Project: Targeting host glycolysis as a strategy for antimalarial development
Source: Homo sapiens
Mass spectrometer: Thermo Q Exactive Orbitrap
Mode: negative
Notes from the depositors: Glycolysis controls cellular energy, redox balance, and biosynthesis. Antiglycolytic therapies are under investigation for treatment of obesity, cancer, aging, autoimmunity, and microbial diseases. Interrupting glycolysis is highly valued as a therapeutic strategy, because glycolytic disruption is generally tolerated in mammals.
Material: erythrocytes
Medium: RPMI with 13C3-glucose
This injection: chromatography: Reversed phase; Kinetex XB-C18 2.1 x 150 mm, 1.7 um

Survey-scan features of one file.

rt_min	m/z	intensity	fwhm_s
1.05	134.895	8.9e3	5
1.06	124.998	8.1e3	5
1.40	425.040	1.3e4	5
1.43	344.999	1.3e4	5
1.49	320.998	1.3e4	4
1.49	346.056	1.2e4	9
1.49	190.985	1.1e4	3
1.51	61.988	1.3e4	6
1.59	197.092	1.0e4	9
1.61	97.028	1.2e4	6
1.64	225.062	1.1e4	6
1.64	97.011	1.1e4	45
1.64	108.027	1.0e4	4
1.65	332.953	1.3e4	5
1.65	228.205	1.2e4	10
1.65	169.122	1.2e4	8
1.66	149.023	1.1e4	4
1.66	229.057	1.1e4	10
1.67	182.045	1.3e4	5
1.67	187.072	1.3e4	35
1.67	209.057	1.3e4	9
1.67	180.050	1.0e4	7
1.67	303.112	9.0e3	7
1.70	102.063	1.1e4	54
1.70	195.077	1.1e4	39
1.71	176.983	1.3e4	30
1.71	143.020	1.2e4	8
1.71	115.030	9.1e3	5
1.75	88.047	1.1e4	46
1.76	212.979	9.5e3	9
1.76	115.002	7.9e3	11
1.79	108.027	1.0e4	10
1.79	240.968	9.5e3	4
1.81	182.045	9.8e3	7
1.81	80.000	8.4e3	8
1.81	179.082	7.6e3	7
1.82	129.066	1.0e4	9
1.82	260.104	1.0e4	5
1.84	139.058	1.1e4	5
1.85	207.105	1.1e4	26
